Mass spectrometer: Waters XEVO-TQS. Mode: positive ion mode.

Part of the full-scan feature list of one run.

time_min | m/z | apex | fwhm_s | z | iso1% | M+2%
5.59 | 753.770 | 1.1e7 | 443 | - | - | -
5.59 | 387.952 | 7.3e6 | 85 | - | - | -
5.59 | 584.789 | 7.0e6 | 25 | - | - | -
5.59 | 583.957 | 6.9e6 | 54 | - | - | -
5.59 | 579.156 | 6.5e6 | 111 | - | - | -
5.59 | 579.412 | 6.3e6 | 47 | - | - | -
5.59 | 387.888 | 6.1e6 | 16 | - | - | -
5.64 | 752.362 | 1.1e7 | 266 | - | - | -
5.64 | 608.024 | 6.3e6 | 25 | - | - | -
5.64 | 755.051 | 5.7e6 | 38 | - | - | -
5.70 | 621.658 | 1.0e7 | 355 | - | - | -
5.70 | 149.868 | 7.3e6 | 19 | - | - | -
5.70 | 799.023 | 5.5e6 | 22 | - | - | -
5.75 | 797.935 | 1.0e7 | 456 | - | - | -
5.75 | 608.088 | 7.4e6 | 28 | - | - | -
5.75 | 564.178 | 7.3e6 | 28 | - | - | -
5.75 | 474.498 | 7.1e6 | 41 | - | - | -
5.75 | 579.220 | 6.5e6 | 108 | - | - | -
5.75 | 539.982 | 6.4e6 | 25 | - | - | -
5.75 | 651.998 | 5.7e6 | 35 | - | - | -
5.80 | 564.114 | 7.4e6 | 70 | - | - | -
5.80 | 623.259 | 7.2e6 | 165 | - | - | -
5.80 | 564.306 | 6.3e6 | 25 | - | - | -
5.80 | 473.986 | 5.6e6 | 28 | - | - | -
5.85 | 798.255 | 1.1e7 | 690 | - | - | -
5.85 | 578.964 | 8.8e6 | 70 | - | - | -
5.85 | 401.715 | 8.1e6 | 225 | - | - | -
5.85 | 652.318 | 6.3e6 | 28 | - | - | -
5.85 | 667.168 | 6.2e6 | 16 | - | - | -
5.91 | 754.602 | 9.1e6 | 345 | - | - | -
5.91 | 562.578 | 9.0e6 | 22 | - | - | -
5.91 | 606.616 | 6.0e6 | 28 | - | - | -
5.96 | 652.254 | 7.4e6 | 32 | - | - | -
5.96 | 578.900 | 6.8e6 | 143 | - | - | -
5.96 | 516.298 | 6.2e6 | 66 | - | - | -
5.96 | 561.937 | 5.8e6 | 28 | - | - | -
6.01 | 474.242 | 9.4e6 | 118 | - | - | -
6.01 | 622.682 | 9.4e6 | 421 | - | - | -
6.01 | 518.410 | 7.7e6 | 112 | - | - | -
6.01 | 622.875 | 6.9e6 | 22 | - | - | -
6.01 | 516.426 | 6.7e6 | 51 | - | - | -
6.06 | 496.518 | 8.0e6 | 32 | - | - | -
6.06 | 445.693 | 7.8e6 | 282 | - | - | -
6.12 | 362.730 | 7.9e6 | 76 | - | - | -
6.12 | 622.938 | 7.4e6 | 225 | - | - | -
6.12 | 606.168 | 6.9e6 | 22 | - | - | -
6.17 | 579.028 | 7.7e6 | 76 | - | - | -
6.17 | 577.620 | 7.6e6 | 139 | - | - | -
6.17 | 563.986 | 7.0e6 | 44 | - | - | -
6.22 | 797.871 | 1.0e7 | 411 | - | - | -
6.22 | 474.114 | 7.3e6 | 124 | - | - | -
6.22 | 667.360 | 5.7e6 | 25 | - | - | -
6.28 | 539.854 | 9.3e6 | 35 | - | - | -
6.28 | 540.558 | 8.0e6 | 174 | - | - | -
6.28 | 584.661 | 7.0e6 | 66 | - | - | -
6.28 | 516.234 | 5.5e6 | 22 | - | - | -
6.33 | 623.067 | 8.4e6 | 231 | - | - | -
6.33 | 608.152 | 6.8e6 | 241 | - | - | -
6.33 | 387.952 | 5.6e6 | 41 | - | - | -
6.38 | 622.746 | 8.4e6 | 181 | - | - | -
6.38 | 584.021 | 8.3e6 | 22 | - | - | -
6.38 | 752.426 | 7.6e6 | 111 | - | - | -
6.38 | 753.706 | 7.5e6 | 329 | - | - | -
6.38 | 579.156 | 6.8e6 | 13 | - | - | -
6.38 | 402.611 | 6.5e6 | 44 | - | - | -
6.38 | 474.050 | 5.7e6 | 51 | - | - | -
6.43 | 578.644 | 1.2e7 | 718 | - | - | -
6.43 | 628.251 | 8.7e6 | 73 | - | - | -
6.43 | 564.242 | 7.2e6 | 120 | - | - | -
6.43 | 665.632 | 7.1e6 | 158 | - | - | -
6.43 | 564.178 | 6.5e6 | 28 | - | - | -
6.43 | 607.832 | 5.6e6 | 38 | - | - | -
6.49 | 606.232 | 8.0e6 | 150 | - | - | -
6.49 | 711.462 | 7.6e6 | 28 | - | - | -
6.49 | 540.622 | 6.6e6 | 41 | - | - | -
6.49 | 564.498 | 6.6e6 | 19 | - | - | -
6.49 | 666.912 | 6.5e6 | 73 | - | - | -
6.49 | 667.296 | 6.5e6 | 90 | - | - | -
6.54 | 750.378 | 9.8e6 | 175 | - | - | -
6.54 | 623.194 | 7.9e6 | 196 | - | - | -
6.54 | 608.024 | 6.8e6 | 41 | - | - | -
6.54 | 540.686 | 6.5e6 | 28 | - | - | -
6.59 | 754.538 | 1.1e7 | 396 | - | - | -
6.59 | 518.154 | 8.8e6 | 127 | - | - | -
6.59 | 564.370 | 7.2e6 | 117 | - | - | -
6.59 | 711.334 | 6.8e6 | 237 | - | - | -
6.64 | 798.511 | 9.0e6 | 446 | - | - | -
6.64 | 535.181 | 6.4e6 | 51 | - | - | -
6.64 | 358.121 | 5.8e6 | 25 | - | - | -
6.70 | 798.639 | 8.6e6 | 348 | - | - | -
6.70 | 623.002 | 7.4e6 | 79 | - | - | -
6.70 | 628.571 | 5.9e6 | 28 | - | - | -
6.75 | 540.110 | 8.1e6 | 146 | - | - | -
6.75 | 474.306 | 7.4e6 | 106 | - | - | -
6.75 | 652.318 | 6.7e6 | 32 | - | - | -
6.75 | 474.434 | 6.6e6 | 35 | - | - | -
6.80 | 564.114 | 7.6e6 | 143 | - | - | -
6.80 | 496.326 | 6.5e6 | 41 | - | - | -
6.80 | 516.106 | 6.0e6 | 28 | - | - | -
6.86 | 665.696 | 9.7e6 | 386 | - | - | -
6.86 | 666.976 | 7.1e6 | 44 | - | - | -
6.91 | 797.999 | 9.9e6 | 718 | - | - | -
6.91 | 606.168 | 9.4e6 | 80 | - | - | -
6.91 | 489.669 | 9.2e6 | 380 | - | - | -
6.91 | 540.430 | 9.2e6 | 171 | - | - | -
6.91 | 562.578 | 7.7e6 | 51 | - | - | -
6.91 | 797.743 | 7.3e6 | 105 | - | - | -
6.91 | 622.810 | 7.2e6 | 247 | - | - | -
6.91 | 518.538 | 7.2e6 | 25 | - | - | -
6.91 | 608.344 | 6.8e6 | 71 | - | - | -
6.91 | 608.408 | 6.3e6 | 89 | - | - | -
6.96 | 496.262 | 8.2e6 | 38 | - | - | -
6.96 | 667.104 | 6.7e6 | 41 | - | - | -
6.96 | 584.725 | 6.1e6 | 35 | - | - | -
6.96 | 520.202 | 5.6e6 | 25 | - | - | -
7.01 | 754.666 | 8.4e6 | 260 | - | - | -
7.01 | 579.284 | 7.5e6 | 22 | - | - | -
7.01 | 628.187 | 7.5e6 | 89 | - | - | -
7.01 | 623.131 | 7.3e6 | 206 | - | - | -
7.01 | 579.092 | 7.2e6 | 253 | - | - | -
7.01 | 652.190 | 6.8e6 | 79 | - | - | -
7.01 | 534.733 | 6.4e6 | 99 | - | - | -
7.01 | 584.789 | 6.3e6 | 25 | - | - | -
7.07 | 540.046 | 7.1e6 | 64 | - | - | -
7.07 | 667.232 | 6.6e6 | 124 | - | - | -
7.07 | 474.498 | 5.4e6 | 16 | - | - | -
7.12 | 518.474 | 7.7e6 | 152 | - | - | -
7.12 | 606.552 | 7.3e6 | 16 | - | - | -
7.12 | 623.259 | 7.2e6 | 58 | - | - | -
7.12 | 490.693 | 6.6e6 | 64 | - | - | -
7.12 | 754.987 | 6.2e6 | 22 | - | - | -
7.17 | 752.298 | 1.1e7 | 307 | - | - | -
7.17 | 752.426 | 6.5e6 | 42 | - | - | -
7.17 | 388.528 | 5.4e6 | 16 | - | - | -
7.22 | 118.305 | 1.9e7 | 269 | - | - | -
7.22 | 347.879 | 1.1e7 | 20 | - | - | -
7.22 | 652.254 | 6.5e6 | 136 | - | - | -
7.22 | 358.057 | 6.3e6 | 52 | - | - | -
7.22 | 326.241 | 6.0e6 | 23 | - | - | -
7.22 | 474.178 | 5.5e6 | 23 | - | - | -
7.28 | 348.071 | 1.0e7 | 23 | - | - | -
7.28 | 347.943 | 1.0e7 | 17 | - | - | -
7.28 | 348.199 | 9.2e6 | 13 | - | - | -
7.28 | 348.135 | 9.1e6 | 20 | - | - | -
7.28 | 606.424 | 8.0e6 | 118 | - | - | -
7.28 | 348.263 | 7.4e6 | 16 | - | - | -
7.28 | 388.016 | 6.3e6 | 26 | - | - | -
7.28 | 520.138 | 6.2e6 | 36 | - | - | -
7.28 | 518.090 | 5.7e6 | 28 | - | - | -
7.33 | 118.113 | 2.1e7 | 212 | - | - | -
7.33 | 118.049 | 2.1e7 | 253 | - | - | -
7.33 | 118.177 | 2.0e7 | 199 | - | - | -
7.33 | 348.007 | 1.1e7 | 23 | - | - | -
7.33 | 496.262 | 8.0e6 | 39 | - | - | -
7.33 | 564.306 | 7.7e6 | 139 | - | - | -
7.33 | 608.216 | 7.3e6 | 168 | - | - | -
7.33 | 666.912 | 6.9e6 | 79 | - | - | -
7.33 | 239.818 | 6.2e6 | 42 | - | - | -
7.33 | 650.270 | 6.1e6 | 76 | - | - | -
7.38 | 117.665 | 1.1e7 | 253 | - | - | -
7.38 | 564.178 | 7.2e6 | 127 | - | - | -
7.38 | 520.010 | 5.7e6 | 26 | - | - | -
7.38 | 696.164 | 5.6e6 | 52 | - | - | -
7.45 | 239.882 | 7.0e6 | 54 | - | - | -
7.45 | 667.040 | 6.7e6 | 39 | - | - | -
7.51 | 666.720 | 9.9e6 | 285 | - | - | -
7.51 | 518.154 | 6.4e6 | 108 | - | - | -
7.56 | 518.282 | 8.9e6 | 92 | - | - | -
7.56 | 578.708 | 8.6e6 | 364 | - | - | -
7.56 | 578.772 | 7.2e6 | 143 | - | - | -
7.56 | 754.730 | 7.0e6 | 98 | - | - | -
7.56 | 608.280 | 6.8e6 | 203 | - | - | -
7.56 | 628.187 | 6.0e6 | 28 | - | - | -
7.56 | 535.245 | 5.9e6 | 73 | - | - | -
7.56 | 535.309 | 5.5e6 | 79 | - | - | -
7.61 | 564.242 | 7.4e6 | 53 | - | - | -
7.61 | 474.370 | 6.3e6 | 42 | - | - | -
7.61 | 579.284 | 6.3e6 | 22 | - | - | -
7.61 | 651.870 | 5.9e6 | 23 | - | - | -
7.66 | 666.848 | 7.6e6 | 41 | - | - | -
7.66 | 579.220 | 7.3e6 | 103 | - | - | -
7.66 | 711.398 | 7.1e6 | 253 | - | - | -
7.66 | 606.552 | 6.8e6 | 16 | - | - | -
7.66 | 652.190 | 6.6e6 | 72 | - | - | -
7.66 | 754.795 | 6.4e6 | 70 | - | - | -
7.66 | 667.424 | 5.4e6 | 43 | - | - | -
7.72 | 628.571 | 7.1e6 | 28 | - | - | -
7.72 | 628.443 | 6.9e6 | 30 | - | - | -
7.72 | 628.123 | 6.6e6 | 100 | - | - | -
7.72 | 623.387 | 6.0e6 | 105 | - | - | -
7.72 | 535.373 | 5.4e6 | 30 | - | - | -
7.77 | 622.875 | 8.1e6 | 80 | - | - | -
7.77 | 667.104 | 6.5e6 | 43 | - | - | -
7.77 | 623.451 | 6.1e6 | 57 | - | - | -
7.77 | 563.794 | 5.7e6 | 94 | - | - | -
7.77 | 240.458 | 5.5e6 | 19 | - | - | -
7.82 | 490.629 | 8.6e6 | 329 | - | - | -
7.88 | 427.961 | 5.4e7 | 18 | - | - | -
7.88 | 427.897 | 5.3e7 | 18 | - | - | -
7.88 | 427.833 | 5.1e7 | 18 | - | - | -
7.88 | 427.769 | 5.0e7 | 18 | - | - | -
7.88 | 427.705 | 4.7e7 | 18 | - | - | -
7.88 | 428.089 | 4.7e7 | 18 | - | - | -
7.88 | 428.153 | 4.5e7 | 18 | - | - | -
7.88 | 427.641 | 4.3e7 | 18 | - | - | -
7.88 | 427.577 | 3.7e7 | 18 | - | - | -
7.88 | 427.513 | 3.5e7 | 21 | - | - | -
7.88 | 428.281 | 3.1e7 | 21 | - | - | -
7.88 | 427.449 | 3.0e7 | 18 | - | - | -
7.88 | 117.921 | 2.1e7 | 241 | - | - | -
7.88 | 428.345 | 2.1e7 | 21 | - | - | -
7.88 | 118.241 | 2.0e7 | 266 | - | - | -
7.88 | 117.985 | 1.9e7 | 234 | - | - | -
7.88 | 427.385 | 1.9e7 | 18 | - | - | -
7.88 | 428.409 | 1.3e7 | 18 | - | - | -
7.88 | 428.985 | 7.6e6 | 18 | - | - | -
7.88 | 520.010 | 6.0e6 | 84 | - | - | -
7.88 | 584.725 | 5.7e6 | 32 | - | - | -
7.93 | 428.025 | 4.8e7 | 18 | - | - | -
7.93 | 428.217 | 3.7e7 | 18 | - | - | -
7.93 | 117.793 | 1.6e7 | 260 | - | - | -
7.93 | 429.049 | 9.9e6 | 15 | - | - | -
7.93 | 496.390 | 6.8e6 | 71 | - | - | -
7.98 | 429.113 | 6.4e6 | 15 | - | - | -
7.98 | 652.062 | 6.2e6 | 21 | - | - | -
7.98 | 535.181 | 6.2e6 | 100 | - | - | -
7.98 | 535.053 | 6.2e6 | 108 | - | - | -
7.98 | 608.024 | 6.0e6 | 133 | - | - | -
8.07 | 533.645 | 9.3e6 | 329 | - | - | -
8.07 | 540.494 | 7.7e6 | 79 | - | - | -
8.07 | 446.589 | 7.0e6 | 203 | - | - | -
8.07 | 540.110 | 6.8e6 | 69 | - | - | -
8.07 | 651.934 | 6.3e6 | 78 | - | - | -
8.07 | 520.394 | 5.8e6 | 24 | - | - | -
8.07 | 752.426 | 5.6e6 | 43 | - | - | -
8.12 | 520.202 | 6.4e6 | 24 | - | - | -
8.18 | 606.616 | 7.4e6 | 34 | - | - | -
8.18 | 608.344 | 6.1e6 | 57 | - | - | -
8.18 | 563.858 | 6.0e6 | 72 | - | - | -
8.18 | 607.832 | 5.9e6 | 50 | - | - | -
8.23 | 534.669 | 9.7e6 | 320 | - | - | -
8.23 | 539.982 | 8.0e6 | 40 | - | - | -
8.23 | 842.419 | 6.9e6 | 24 | - | - | -
8.23 | 842.163 | 6.4e6 | 32 | - | - | -
8.23 | 496.454 | 6.2e6 | 21 | - | - | -
8.23 | 563.922 | 6.2e6 | 70 | - | - | -
8.23 | 841.971 | 6.1e6 | 25 | - | - | -
8.28 | 797.679 | 5.5e6 | 16 | - | - | -
8.33 | 118.369 | 1.3e7 | 193 | - | - | -
8.33 | 666.592 | 1.1e7 | 722 | - | - | -
8.33 | 606.488 | 7.1e6 | 57 | - | - | -
8.33 | 562.129 | 7.1e6 | 116 | - | - | -
8.33 | 608.088 | 6.9e6 | 146 | - | - | -
8.33 | 564.050 | 6.6e6 | 88 | - | - | -
8.33 | 518.090 | 6.0e6 | 32 | - | - | -
8.33 | 520.331 | 5.8e6 | 53 | - | - | -
8.33 | 579.156 | 5.7e6 | 57 | - | - | -
8.33 | 607.896 | 5.7e6 | 66 | - | - | -
8.33 | 517.962 | 5.6e6 | 22 | - | - | -
8.33 | 507.720 | 5.6e6 | 16 | - | - | -
8.39 | 117.857 | 1.8e7 | 228 | - | - | -
8.39 | 150.445 | 1.2e7 | 124 | - | - | -
8.39 | 606.296 | 7.8e6 | 103 | - | - | -
8.39 | 623.259 | 7.3e6 | 63 | - | - | -
8.39 | 666.912 | 7.2e6 | 54 | - | - | -
8.39 | 798.703 | 7.0e6 | 88 | - | - | -
8.39 | 579.348 | 6.7e6 | 94 | - | - | -
8.39 | 578.900 | 6.5e6 | 32 | - | - | -
8.44 | 607.960 | 8.3e6 | 143 | - | - | -
8.44 | 666.976 | 7.0e6 | 54 | - | - | -
8.44 | 358.057 | 6.3e6 | 54 | - | - | -
8.44 | 507.912 | 6.2e6 | 19 | - | - | -
8.49 | 628.251 | 6.9e6 | 63 | - | - | -
8.55 | 117.729 | 1.3e7 | 241 | - | - | -
8.55 | 540.558 | 7.5e6 | 63 | - | - | -
8.55 | 606.424 | 6.6e6 | 47 | - | - | -
8.55 | 358.121 | 6.3e6 | 51 | - | - | -
8.55 | 535.373 | 5.9e6 | 41 | - | - | -
8.60 | 149.868 | 2.4e7 | 130 | - | - | -
8.60 | 149.804 | 2.1e7 | 133 | - | - | -
8.60 | 666.848 | 6.7e6 | 47 | - | - | -
8.60 | 118.433 | 6.5e6 | 38 | - | - | -
8.60 | 696.100 | 5.4e6 | 44 | - | - | -
8.65 | 754.795 | 7.3e6 | 35 | - | - | -
8.65 | 667.296 | 6.3e6 | 60 | - | - | -
8.70 | 666.784 | 7.2e6 | 103 | - | - | -
8.70 | 519.882 | 5.6e6 | 28 | - | - | -
8.76 | 149.996 | 2.8e7 | 94 | - | - | -
8.76 | 150.125 | 2.5e7 | 116 | - | - | -
8.76 | 150.253 | 2.4e7 | 139 | - | - | -
8.76 | 150.317 | 2.1e7 | 133 | - | - | -
8.76 | 149.740 | 2.1e7 | 116 | - | - | -
8.76 | 150.381 | 1.8e7 | 100 | - | - | -
8.76 | 539.918 | 6.2e6 | 28 | - | - | -
8.76 | 564.242 | 5.9e6 | 25 | - | - | -
8.76 | 623.451 | 5.7e6 | 25 | - | - | -
8.76 | 490.821 | 5.3e6 | 25 | - | - | -
8.81 | 149.612 | 1.0e7 | 114 | - | - | -
8.81 | 564.370 | 7.0e6 | 41 | - | - | -
8.81 | 490.693 | 5.9e6 | 69 | - | - | -
8.86 | 518.602 | 5.7e6 | 13 | - | - | -
8.86 | 534.861 | 5.6e6 | 41 | - | - | -
8.91 | 150.060 | 2.4e7 | 113 | - | - | -
8.91 | 667.168 | 7.9e6 | 81 | - | - | -
8.91 | 150.509 | 5.8e6 | 28 | - | - | -
8.97 | 149.932 | 2.4e7 | 130 | - | - | -
8.97 | 150.189 | 2.2e7 | 116 | - | - | -
8.97 | 149.676 | 1.7e7 | 143 | - | - | -
8.97 | 540.494 | 7.0e6 | 19 | - | - | -
8.97 | 534.797 | 7.0e6 | 152 | - | - | -
8.97 | 520.138 | 6.5e6 | 41 | - | - | -
8.97 | 562.578 | 6.3e6 | 28 | - | - | -
8.97 | 564.434 | 5.8e6 | 35 | - | - | -
9.02 | 518.538 | 7.9e6 | 25 | - | - | -
9.07 | 579.284 | 7.0e6 | 66 | - | - | -
9.34 | 684.002 | 2.5e7 | 22 | - | - | -
9.34 | 683.746 | 2.5e7 | 22 | - | - | -
9.34 | 683.810 | 2.3e7 | 19 | - | - | -
9.34 | 684.130 | 2.2e7 | 22 | - | - | -
9.34 | 684.195 | 2.2e7 | 22 | - | - | -
9.34 | 683.874 | 2.2e7 | 25 | - | - | -
9.34 | 683.682 | 2.1e7 | 25 | - | - | -
9.34 | 684.066 | 2.1e7 | 19 | - | - | -
9.34 | 683.938 | 2.1e7 | 22 | - | - | -
9.34 | 683.554 | 1.9e7 | 19 | - | - | -
9.34 | 684.899 | 1.8e7 | 19 | - | - | -
9.34 | 684.258 | 1.8e7 | 25 | - | - | -
9.34 | 684.322 | 1.8e7 | 22 | - | - | -
9.34 | 683.618 | 1.7e7 | 22 | - | - | -
9.34 | 684.579 | 1.7e7 | 16 | - | - | -
9.34 | 683.490 | 1.7e7 | 19 | - | - | -
9.34 | 684.963 | 1.6e7 | 22 | - | - | -
9.34 | 685.091 | 1.6e7 | 22 | - | - | -
9.34 | 684.387 | 1.6e7 | 25 | - | - | -
9.34 | 684.514 | 1.5e7 | 22 | - | - | -
9.34 | 685.027 | 1.5e7 | 32 | - | - | -
9.34 | 685.987 | 1.5e7 | 13 | - | - | -
9.34 | 684.835 | 1.4e7 | 22 | - | - | -
9.34 | 684.643 | 1.4e7 | 32 | - | - | -
9.34 | 686.115 | 1.3e7 | 19 | - | - | -
9.34 | 684.450 | 1.3e7 | 19 | - | - | -
9.34 | 685.155 | 1.3e7 | 16 | - | - | -
9.34 | 685.859 | 1.3e7 | 16 | - | - | -
9.34 | 684.706 | 1.3e7 | 35 | - | - | -
9.34 | 685.411 | 1.3e7 | 19 | - | - | -
9.34 | 685.219 | 1.3e7 | 32 | - | - | -
9.34 | 685.347 | 1.2e7 | 13 | - | - | -
9.34 | 685.795 | 1.2e7 | 16 | - | - | -
9.34 | 685.283 | 1.2e7 | 16 | - | - | -
9.34 | 686.051 | 1.1e7 | 16 | - | - | -
9.34 | 685.731 | 1.1e7 | 16 | - | - | -
9.34 | 685.923 | 1.1e7 | 16 | - | - | -
9.34 | 685.667 | 1.1e7 | 16 | - | - | -
9.34 | 685.603 | 1.1e7 | 13 | - | - | -
9.34 | 685.539 | 1.0e7 | 16 | - | - | -
9.34 | 685.475 | 1.0e7 | 28 | - | - | -
9.34 | 686.243 | 8.4e6 | 16 | - | - | -
9.34 | 459.903 | 7.6e6 | 13 | - | - | -
9.34 | 488.389 | 7.1e6 | 16 | - | - | -
9.34 | 610.073 | 5.8e6 | 16 | - | - | -
9.39 | 684.771 | 1.4e7 | 25 | - | - | -
9.39 | 760.299 | 1.1e7 | 16 | - | - | -
9.39 | 760.619 | 8.5e6 | 16 | - | - | -
9.39 | 388.336 | 7.0e6 | 57 | - | - | -
9.39 | 388.208 | 6.5e6 | 32 | - | - | -
9.44 | 757.931 | 2.4e7 | 22 | - | - | -
9.44 | 757.803 | 2.4e7 | 22 | - | - | -
9.44 | 757.995 | 2.3e7 | 22 | - | - | -
9.44 | 757.867 | 2.3e7 | 22 | - | - | -
9.44 | 758.187 | 2.2e7 | 16 | - | - | -
9.44 | 757.611 | 2.2e7 | 19 | - | - | -
9.44 | 758.955 | 2.1e7 | 19 | - | - | -
9.44 | 758.059 | 2.1e7 | 22 | - | - | -
9.44 | 758.123 | 2.1e7 | 22 | - | - | -
9.44 | 758.891 | 2.0e7 | 19 | - | - | -
9.44 | 757.675 | 2.0e7 | 22 | - | - | -
9.44 | 757.739 | 1.9e7 | 22 | - | - | -
9.44 | 759.019 | 1.8e7 | 22 | - | - | -
9.44 | 759.851 | 1.7e7 | 25 | - | - | -
9.44 | 758.251 | 1.7e7 | 22 | - | - | -
9.44 | 758.571 | 1.7e7 | 16 | - | - | -
9.44 | 759.147 | 1.7e7 | 28 | - | - | -
9.44 | 757.483 | 1.7e7 | 16 | - | - | -
9.44 | 759.211 | 1.7e7 | 16 | - | - | -
9.44 | 759.979 | 1.7e7 | 16 | - | - | -
9.44 | 758.827 | 1.7e7 | 22 | - | - | -
9.44 | 758.379 | 1.7e7 | 19 | - | - | -
9.44 | 759.915 | 1.7e7 | 16 | - | - | -
9.44 | 757.547 | 1.7e7 | 22 | - | - | -
9.44 | 758.763 | 1.6e7 | 22 | - | - | -
9.44 | 758.315 | 1.6e7 | 22 | - | - | -
9.44 | 758.507 | 1.6e7 | 25 | - | - | -
9.44 | 759.787 | 1.6e7 | 16 | - | - | -
9.44 | 758.635 | 1.5e7 | 22 | - | - | -
9.44 | 760.107 | 1.5e7 | 13 | - | - | -
9.44 | 759.339 | 1.5e7 | 22 | - | - | -
9.44 | 759.531 | 1.4e7 | 16 | - | - | -
9.44 | 759.275 | 1.4e7 | 16 | - | - | -
9.44 | 759.467 | 1.4e7 | 22 | - | - | -
9.44 | 759.659 | 1.4e7 | 19 | - | - | -
